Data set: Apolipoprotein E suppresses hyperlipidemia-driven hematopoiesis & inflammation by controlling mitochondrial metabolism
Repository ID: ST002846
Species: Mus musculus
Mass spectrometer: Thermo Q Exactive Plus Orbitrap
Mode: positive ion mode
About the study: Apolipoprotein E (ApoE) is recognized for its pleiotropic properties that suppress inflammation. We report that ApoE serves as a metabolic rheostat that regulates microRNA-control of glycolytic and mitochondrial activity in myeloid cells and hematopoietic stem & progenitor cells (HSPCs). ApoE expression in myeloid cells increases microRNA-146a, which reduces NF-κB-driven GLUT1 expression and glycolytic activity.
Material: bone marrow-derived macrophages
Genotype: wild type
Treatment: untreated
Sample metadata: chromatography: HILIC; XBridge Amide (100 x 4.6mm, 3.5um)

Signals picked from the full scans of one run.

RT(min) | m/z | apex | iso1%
8.46 | 118.0659 | 7.1e4 | -
8.49 | 204.1307 | 1.2e6 | 13
8.49 | 123.0439 | 6.8e5 | -
8.49 | 224.1854 | 5.7e5 | 13
8.49 | 242.0188 | 4.5e5 | -
8.49 | 147.0440 | 3.2e5 | -
8.49 | 204.0118 | 3.0e5 | -
8.49 | 404.2060 | 2.8e5 | -
8.49 | 203.0765 | 1.4e5 | -
8.49 | 481.2111 | 1.3e5 | -
8.49 | 305.0978 | 9.9e4 | -
8.49 | 229.1409 | 7.7e4 | -
8.49 | 217.1179 | 7.5e4 | -
8.49 | 318.0046 | 6.6e4 | -
8.52 | 242.0787 | 1.1e6 | 12
8.52 | 205.1212 | 6.7e5 | -
8.52 | 199.9990 | 4.2e5 | -
8.52 | 85.0277 | 3.0e5 | -
8.52 | 182.0734 | 2.8e5 | -
8.52 | 168.0628 | 1.6e5 | -
8.52 | 257.9926 | 1.4e5 | -
8.52 | 115.0865 | 1.4e5 | -
8.52 | 352.1239 | 1.2e5 | -
8.52 | 120.1018 | 1.1e5 | -
8.52 | 207.0783 | 1.1e5 | -
8.52 | 262.0378 | 1.0e5 | -
8.52 | 238.0325 | 8.4e4 | -
8.52 | 119.0927 | 7.9e4 | -
8.52 | 202.9939 | 7.8e4 | -
8.52 | 228.2321 | 6.7e4 | -
8.55 | 204.1150 | 1.2e6 | 8
8.55 | 60.0446 | 7.5e5 | -
8.55 | 118.0827 | 6.7e5 | -
8.55 | 210.0429 | 3.6e5 | -
8.55 | 279.0630 | 3.2e5 | -
8.55 | 204.0889 | 2.0e5 | -
8.55 | 263.0850 | 1.8e5 | -
8.55 | 257.0807 | 1.8e5 | -
8.55 | 333.1328 | 1.2e5 | -
8.55 | 275.0534 | 1.1e5 | -
